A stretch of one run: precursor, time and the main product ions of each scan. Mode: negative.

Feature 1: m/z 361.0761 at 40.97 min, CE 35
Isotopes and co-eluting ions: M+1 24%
High (above 50% of base peak) | 205.1730
Mid (10-50%) | 138.9809, 279.1651, 317.2431
Low (below 10%) | 121.9598, 124.1026, 137.0620, 168.1047, 187.1236, 235.0716, 249.0805, 250.2175, 251.0487, 343.0927

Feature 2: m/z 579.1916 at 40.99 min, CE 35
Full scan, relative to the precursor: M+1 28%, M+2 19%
High (above 50% of base peak) | 383.1895
Mid (10-50%) | 371.2290, 375.2321, 381.3658, 505.4964, 531.3154, 532.7152, 543.3808, 561.2990
Low (below 10%) | 325.3758, 343.1207, 344.9341, 347.1424, 401.0370, 403.0670, 417.1637, 483.3802, 489.0916, 492.8716, 535.3513, 549.2508, 569.9716

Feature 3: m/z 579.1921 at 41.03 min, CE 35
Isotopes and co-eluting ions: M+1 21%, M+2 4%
High (above 50% of base peak) | 371.1580
Mid (10-50%) | 381.3684, 383.2213, 532.8339
Low (below 10%) | 297.1871, 344.9883, 375.0596, 387.2667, 417.2165, 427.4462, 475.1802, 482.9453, 498.8903, 505.5804, 519.3748, 531.3644, 535.4133, 543.3836, 560.6076, 561.3697

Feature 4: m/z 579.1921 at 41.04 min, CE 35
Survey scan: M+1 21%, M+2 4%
High (above 50% of base peak) | 372.2318, 533.8563
Mid (10-50%) | 371.2286, 381.4078, 382.1412, 383.2884, 384.2823, 493.3436, 505.6585, 530.6161, 532.5591, 561.9559
Low (below 10%) | 308.2149, 346.3031, 376.2339, 400.2487, 409.0989, 427.4178, 506.4906, 531.6558, 534.4771, 536.4550

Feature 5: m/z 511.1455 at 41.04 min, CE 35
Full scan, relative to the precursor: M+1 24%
High (above 50% of base peak) | 285.0498, 467.3121
Mid (10-50%) | 311.1167, 312.2393, 313.3315, 335.0514, 348.3080, 349.3143, 425.1952, 429.2474, 463.2584, 464.3683, 465.2620, 492.1878, 493.2628
Low (below 10%) | 168.0115, 263.3254, 327.1412, 403.1591, 423.1668, 449.3177, 491.1840

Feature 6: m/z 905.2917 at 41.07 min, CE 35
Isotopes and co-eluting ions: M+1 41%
High (above 50% of base peak) | 371.1968
Low (below 10%) | 439.4337, 537.2850, 718.2497, 729.7379, 861.2189

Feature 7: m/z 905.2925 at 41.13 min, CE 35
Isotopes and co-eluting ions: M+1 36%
High (above 50% of base peak) | 371.2377
Low (below 10%) | 860.1865

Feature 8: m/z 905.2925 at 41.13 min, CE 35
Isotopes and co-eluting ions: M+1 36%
High (above 50% of base peak) | 371.1727
Low (below 10%) | 372.2698, 533.1086, 537.0566, 567.1357, 581.1666, 637.0929, 724.4094, 861.6923, 887.7088, 888.4301

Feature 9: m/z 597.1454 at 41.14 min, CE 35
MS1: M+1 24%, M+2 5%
High (above 50% of base peak) | 429.1831, 447.1859
Mid (10-50%) | 565.1573
Low (below 10%) | 297.0942, 315.2676, 417.2684, 461.1814, 553.3682, 567.2863

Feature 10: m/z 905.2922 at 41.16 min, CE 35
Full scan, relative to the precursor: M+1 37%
High (above 50% of base peak) | 371.2582, 372.3120
Mid (10-50%) | 766.1375, 783.5405, 804.1544, 818.4600, 860.4291, 862.3892, 888.1772
Low (below 10%) | 444.2254, 492.5161, 538.1494, 569.3080, 571.3519, 727.2132, 733.4798, 773.9287, 777.4846, 792.3453, 808.4003, 870.5775, 878.7159

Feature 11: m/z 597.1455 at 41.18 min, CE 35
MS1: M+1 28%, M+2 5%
High (above 50% of base peak) | 429.2032, 447.2250
Mid (10-50%) | 565.2493
Low (below 10%) | 297.0941, 315.2012, 399.1960, 417.2271, 461.1792

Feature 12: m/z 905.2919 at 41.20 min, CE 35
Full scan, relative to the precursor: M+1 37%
High (above 50% of base peak) | 371.2008
Mid (10-50%) | 372.0554, 538.4309, 597.2652, 713.8353, 879.0647, 888.4518
Low (below 10%) | 401.0282, 413.0743, 484.0601, 537.1454, 574.1223, 581.2325, 758.2116, 784.1329, 787.2389, 790.2543, 805.7734, 819.4100, 843.3684, 861.5074, 875.5359

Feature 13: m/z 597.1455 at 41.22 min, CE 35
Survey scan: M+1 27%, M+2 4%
High (above 50% of base peak) | 429.2143, 447.2081
Mid (10-50%) | 565.3165
Low (below 10%) | 297.2673, 315.1985, 399.1807, 417.2053, 461.2819

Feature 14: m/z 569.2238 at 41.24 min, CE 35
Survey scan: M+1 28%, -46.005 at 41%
High (above 50% of base peak) | 371.2034, 551.4172
Mid (10-50%) | 178.9786, 209.0262, 323.2935, 393.3890, 405.2649, 407.3090, 427.1908, 431.3979, 437.5178, 449.4933, 522.9869, 525.3238, 539.0647, 550.6943
Low (below 10%) | 313.3861, 327.1553, 342.2221, 509.4048, 521.4615, 532.5295

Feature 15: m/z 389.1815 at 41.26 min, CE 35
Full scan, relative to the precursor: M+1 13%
High (above 50% of base peak) | 345.1983
Mid (10-50%) | 161.0338, 327.2696, 371.2176
Low (below 10%) | 113.0502, 128.8853, 142.9969, 159.0053, 183.1179, 185.0961, 227.2097, 237.2144, 281.0790

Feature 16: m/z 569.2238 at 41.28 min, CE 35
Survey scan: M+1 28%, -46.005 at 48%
High (above 50% of base peak) | 371.2312, 393.2751, 551.2173
Mid (10-50%) | 209.0846, 299.3060, 376.2236, 391.3544, 527.2604
Low (below 10%) | 160.9339, 194.0652, 347.2443, 361.2740, 373.3419, 404.2708, 405.0912, 407.2925, 417.2333, 489.3261, 511.5105, 525.3407, 539.1099, 549.0865

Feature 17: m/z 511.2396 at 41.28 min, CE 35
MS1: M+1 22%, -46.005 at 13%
High (above 50% of base peak) | 465.3472
Low (below 10%) | 467.1601

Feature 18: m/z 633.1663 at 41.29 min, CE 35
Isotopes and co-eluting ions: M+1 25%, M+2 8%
High (above 50% of base peak) | 589.2762
Mid (10-50%) | 587.1845
Low (below 10%) | 301.2333, 302.2492, 433.2991, 443.1877, 459.8082, 470.4406, 471.2291, 498.7344, 547.0281, 571.4577, 586.5344, 614.2857, 615.2795

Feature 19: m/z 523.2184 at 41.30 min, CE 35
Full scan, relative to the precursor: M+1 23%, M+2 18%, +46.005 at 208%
High (above 50% of base peak) | 361.2405
Low (below 10%) | 229.0724, 347.3008, 403.2243, 505.3142

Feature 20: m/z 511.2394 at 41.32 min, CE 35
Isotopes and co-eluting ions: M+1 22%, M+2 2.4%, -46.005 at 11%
High (above 50% of base peak) | 465.2737

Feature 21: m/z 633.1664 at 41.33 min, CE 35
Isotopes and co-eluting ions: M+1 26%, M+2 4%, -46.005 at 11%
High (above 50% of base peak) | 589.3167
Mid (10-50%) | 587.3129, 614.8970
Low (below 10%) | 210.1435, 253.1539, 301.2768, 431.2888, 433.2106, 434.1505, 444.1526, 471.1153, 507.0044, 545.2344, 558.5413, 570.3270

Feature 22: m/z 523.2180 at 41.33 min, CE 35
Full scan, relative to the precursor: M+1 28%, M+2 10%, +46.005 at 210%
High (above 50% of base peak) | 361.3057
Low (below 10%) | 229.0463, 403.2007, 505.2676

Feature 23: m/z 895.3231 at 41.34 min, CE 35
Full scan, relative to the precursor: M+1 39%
High (above 50% of base peak) | 371.1221
Mid (10-50%) | 523.2589, 563.2874, 568.9119, 592.1774, 593.0470, 733.3492, 832.9064, 836.5278, 850.8406
Low (below 10%) | 327.0599, 352.9070, 567.4042, 570.6118, 571.4382, 599.1575, 754.6163, 763.4136, 860.7539, 871.1828, 877.0944, 877.9957

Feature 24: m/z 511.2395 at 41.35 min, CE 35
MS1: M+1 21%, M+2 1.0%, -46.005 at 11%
High (above 50% of base peak) | 465.3438

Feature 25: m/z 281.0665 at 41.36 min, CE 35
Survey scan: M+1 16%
High (above 50% of base peak) | 193.0001
Low (below 10%) | 237.1627

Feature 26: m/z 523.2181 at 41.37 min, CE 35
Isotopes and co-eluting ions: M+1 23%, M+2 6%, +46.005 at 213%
High (above 50% of base peak) | 361.2401
Low (below 10%) | 229.1917, 347.2912

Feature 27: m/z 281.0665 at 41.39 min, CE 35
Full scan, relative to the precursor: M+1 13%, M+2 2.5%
High (above 50% of base peak) | 193.1069
Low (below 10%) | 237.1354

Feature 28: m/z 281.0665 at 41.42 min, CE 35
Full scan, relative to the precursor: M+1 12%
High (above 50% of base peak) | 192.9942
Low (below 10%) | 237.1826

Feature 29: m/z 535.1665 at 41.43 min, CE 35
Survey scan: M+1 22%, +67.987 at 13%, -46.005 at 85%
High (above 50% of base peak) | 373.2280
Mid (10-50%) | 493.9129
Low (below 10%) | 193.1449, 303.0625, 339.1771, 355.2152, 371.1835, 389.1522, 409.3062, 413.1734, 430.8602, 438.2410, 447.3420, 470.9676, 476.1796, 490.1733, 491.1979, 517.3289

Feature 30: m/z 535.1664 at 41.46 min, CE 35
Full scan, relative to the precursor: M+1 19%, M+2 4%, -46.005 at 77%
High (above 50% of base peak) | 373.1909
Mid (10-50%) | 341.0291, 389.3326, 475.3237
Low (below 10%) | 164.9032, 184.9895, 193.0819, 257.1693, 285.1227, 295.1934, 358.3042, 359.3304, 387.3893, 435.2132, 445.3348, 447.1475, 449.0492, 489.3026, 491.4127, 493.3316, 498.5588, 517.4285

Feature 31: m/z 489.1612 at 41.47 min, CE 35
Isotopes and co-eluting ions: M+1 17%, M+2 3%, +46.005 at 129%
High (above 50% of base peak) | 166.9648
Low (below 10%) | 152.0518, 321.1691, 407.3056

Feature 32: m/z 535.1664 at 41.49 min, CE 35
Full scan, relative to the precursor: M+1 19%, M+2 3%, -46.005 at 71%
High (above 50% of base peak) | 373.2701
Mid (10-50%) | 389.0600
Low (below 10%) | 323.3388, 341.0636, 359.2099, 367.8940, 387.0380, 396.3396, 402.1592, 403.3707, 415.3167, 447.0645, 475.1758, 489.3233, 491.4308, 493.3520, 499.2136, 505.3262, 516.4059, 517.1566, 518.3224

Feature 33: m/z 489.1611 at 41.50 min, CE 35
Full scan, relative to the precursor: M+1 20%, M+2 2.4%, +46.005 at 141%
High (above 50% of base peak) | 166.9721
Low (below 10%) | 151.9668, 321.2211, 407.2435

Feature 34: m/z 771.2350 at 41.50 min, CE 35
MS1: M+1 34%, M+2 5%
High (above 50% of base peak) | 281.0951
Mid (10-50%) | 489.2971, 727.4222
Low (below 10%) | 565.2455, 649.2508, 753.2760

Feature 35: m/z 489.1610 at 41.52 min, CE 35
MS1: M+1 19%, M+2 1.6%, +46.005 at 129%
High (above 50% of base peak) | 167.0359
Low (below 10%) | 152.0304, 321.1658, 407.2834

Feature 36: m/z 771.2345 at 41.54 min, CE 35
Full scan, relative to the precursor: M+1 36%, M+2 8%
High (above 50% of base peak) | 281.1188
Mid (10-50%) | 489.1160, 727.4327
Low (below 10%) | 487.2120, 565.4155, 683.5672, 699.7104, 708.0746, 726.2398, 751.3629, 753.4521

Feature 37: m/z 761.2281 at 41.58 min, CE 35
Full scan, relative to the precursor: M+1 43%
High (above 50% of base peak) | 717.3884, 743.5297
Mid (10-50%) | 307.1525, 417.3103, 455.0064, 487.9730, 497.0690, 539.1918, 553.4929, 565.1124, 585.5817, 595.4343, 605.3281, 627.0280, 632.2503, 637.3440, 675.1584, 701.2817, 716.6390, 725.2968, 731.6830, 742.3878

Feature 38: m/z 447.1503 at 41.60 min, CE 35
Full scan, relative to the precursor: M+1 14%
High (above 50% of base peak) | 401.1631, 403.2437
Mid (10-50%) | 285.1119, 309.1843, 321.0611, 359.3045, 365.3067, 367.3479, 429.3526
Low (below 10%) | 185.1903, 198.0453, 255.0472, 267.2195, 273.0987, 281.2493, 305.1294, 327.1249, 339.2775, 366.0807, 375.1831, 411.2549, 428.1545

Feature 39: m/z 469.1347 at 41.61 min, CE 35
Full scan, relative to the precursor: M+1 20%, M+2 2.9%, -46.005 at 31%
High (above 50% of base peak) | 423.1578

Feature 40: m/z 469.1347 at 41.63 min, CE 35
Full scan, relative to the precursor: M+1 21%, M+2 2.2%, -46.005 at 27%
High (above 50% of base peak) | 423.1223

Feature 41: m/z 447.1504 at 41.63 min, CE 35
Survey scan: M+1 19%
High (above 50% of base peak) | 403.2875
Mid (10-50%) | 241.2917, 285.1421, 309.3669, 359.2175, 401.0793, 429.3387
Low (below 10%) | 143.1586, 213.0688, 245.0699, 307.1966, 331.1999, 341.1610, 351.2355, 365.1343, 369.1491, 385.2569, 398.2729, 411.3500, 417.2299, 423.8393, 432.2008

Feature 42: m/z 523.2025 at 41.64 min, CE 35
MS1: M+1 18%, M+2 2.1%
High (above 50% of base peak) | 361.2334
Mid (10-50%) | 199.1539, 301.0942
Low (below 10%) | 155.1361, 229.1659, 241.1116, 270.9371, 347.2018, 357.2791, 505.3792

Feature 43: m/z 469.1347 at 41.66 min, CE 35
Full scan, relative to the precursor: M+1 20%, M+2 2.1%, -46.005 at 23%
High (above 50% of base peak) | 423.1332

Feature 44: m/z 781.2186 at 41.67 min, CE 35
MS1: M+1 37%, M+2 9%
High (above 50% of base peak) | 737.2482

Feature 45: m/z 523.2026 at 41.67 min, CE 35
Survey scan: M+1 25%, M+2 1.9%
High (above 50% of base peak) | 361.1072
Mid (10-50%) | 199.0623, 301.1764
Low (below 10%) | 155.0929, 229.1141, 241.0983, 270.9424, 347.2529, 357.2974, 479.2572

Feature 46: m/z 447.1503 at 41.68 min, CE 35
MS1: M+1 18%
High (above 50% of base peak) | 403.2045
Mid (10-50%) | 285.0878, 385.2396, 401.1346
Low (below 10%) | 138.8624, 157.1401, 255.0284, 279.3350, 303.2331, 309.3651, 327.2882, 339.0680, 348.0223, 353.0282, 357.4341, 359.0813, 360.1280, 363.4274, 365.1724, 375.2413, 428.1785, 429.2586

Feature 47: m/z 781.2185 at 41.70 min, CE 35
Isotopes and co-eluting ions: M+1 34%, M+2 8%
High (above 50% of base peak) | 737.2875

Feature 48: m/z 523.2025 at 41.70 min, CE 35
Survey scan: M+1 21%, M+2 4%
High (above 50% of base peak) | 361.1011
Mid (10-50%) | 199.0865, 301.1272
Low (below 10%) | 155.0804, 241.1254, 270.8714, 343.1189, 505.3376

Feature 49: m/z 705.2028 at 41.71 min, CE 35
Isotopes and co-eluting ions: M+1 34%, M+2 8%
High (above 50% of base peak) | 281.1299
Mid (10-50%) | 311.2509, 661.0960
Low (below 10%) | 253.1969, 348.9682, 379.2794, 393.3892, 445.4578, 485.5024, 512.7704, 529.5225, 542.5408, 543.4136, 618.7373, 630.1190, 645.4346, 654.4299, 686.3895, 687.3537

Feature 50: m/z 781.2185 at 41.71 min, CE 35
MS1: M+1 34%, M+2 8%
High (above 50% of base peak) | 737.3061
Mid (10-50%) | 738.2862

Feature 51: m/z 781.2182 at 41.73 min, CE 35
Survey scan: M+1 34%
High (above 50% of base peak) | 737.2977

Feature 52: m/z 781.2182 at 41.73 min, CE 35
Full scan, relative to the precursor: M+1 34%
High (above 50% of base peak) | 737.3062
Mid (10-50%) | 738.2665

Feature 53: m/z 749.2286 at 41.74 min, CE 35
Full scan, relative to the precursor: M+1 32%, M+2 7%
High (above 50% of base peak) | 325.1572
Low (below 10%) | 242.8977, 383.4139, 391.4444, 463.3126, 467.3191, 543.4946, 545.1882, 563.4368, 569.3214, 586.3874, 587.3241, 652.4003, 655.2756, 661.3449, 663.1612, 702.9319, 704.2378, 705.3277, 713.1198, 730.3563, 731.5007

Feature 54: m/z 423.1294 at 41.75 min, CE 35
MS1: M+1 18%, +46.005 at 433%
High (above 50% of base peak) | 243.1285, 261.1442
Mid (10-50%) | 179.0150, 188.9990, 215.0525, 303.1978
Low (below 10%) | 160.9902, 190.0318, 203.0764, 217.0376, 217.9427, 231.0373, 241.1651, 257.0806, 259.1808, 379.2256, 405.2977

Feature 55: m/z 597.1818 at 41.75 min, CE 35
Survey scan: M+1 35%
High (above 50% of base peak) | 357.2397, 387.1791, 477.1658
Mid (10-50%) | 417.2353, 459.2578, 489.1911, 507.2679, 579.3351
Low (below 10%) | 369.1295, 399.2659, 429.1766, 447.1830, 471.3276, 561.3180

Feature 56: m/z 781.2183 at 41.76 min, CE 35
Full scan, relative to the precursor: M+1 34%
High (above 50% of base peak) | 737.2922, 738.3664

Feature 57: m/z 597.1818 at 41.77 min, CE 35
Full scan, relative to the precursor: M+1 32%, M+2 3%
High (above 50% of base peak) | 357.1784, 387.2652, 477.1660
Mid (10-50%) | 417.2995, 459.2601, 489.2274, 507.2342, 579.3266
Low (below 10%) | 315.2035, 369.1921, 399.2167, 429.3329, 471.2015, 561.2128

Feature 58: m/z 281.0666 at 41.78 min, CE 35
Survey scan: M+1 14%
High (above 50% of base peak) | 192.9996

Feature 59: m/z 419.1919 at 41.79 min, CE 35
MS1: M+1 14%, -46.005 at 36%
High (above 50% of base peak) | 345.3017
Mid (10-50%) | 365.2877, 383.3122
Low (below 10%) | 239.0977, 257.2768, 327.0825, 347.4153, 387.2365, 401.2542

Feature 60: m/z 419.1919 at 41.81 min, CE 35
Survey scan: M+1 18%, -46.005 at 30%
High (above 50% of base peak) | 345.2231
Mid (10-50%) | 383.3237
Low (below 10%) | 194.9711, 239.2596, 327.2117, 365.3829, 401.3061

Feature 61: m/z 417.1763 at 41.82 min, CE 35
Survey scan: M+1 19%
High (above 50% of base peak) | 345.2040, 399.2543
Mid (10-50%) | 187.0866, 240.9585, 243.0550, 249.1552, 255.1868, 269.3070, 273.1932, 279.0494, 297.1191, 311.0836, 343.1603, 357.2590, 359.4206, 371.3000, 373.0967, 381.2288, 385.2126, 387.2206
Low (below 10%) | 133.0482, 285.0715

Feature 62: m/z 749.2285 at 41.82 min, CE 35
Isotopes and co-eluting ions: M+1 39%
High (above 50% of base peak) | 325.2090
Mid (10-50%) | 705.4818
Low (below 10%) | 285.2630, 442.9581, 505.4084, 543.0723, 573.2120, 587.0524, 629.3346, 661.0606, 663.2131, 690.7158, 699.4042, 702.9927, 730.9808, 732.1083

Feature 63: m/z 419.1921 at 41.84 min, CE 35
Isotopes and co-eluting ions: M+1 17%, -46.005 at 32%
High (above 50% of base peak) | 345.3146
Mid (10-50%) | 365.3645, 383.4075
Low (below 10%) | 201.2156, 211.1772, 239.1445, 327.3676, 347.2664, 401.2149

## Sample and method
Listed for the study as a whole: Petroselinum crispum, blank sample
Mass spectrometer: LTQ-FT (Thermo Fisher Scientific)
Sample: treatment: cultivation shelf grown, 34S labeled; tissue: root; organism: Petroselinum crispum; cultivar: Paramount
Project: LC-MS analysis of parsley
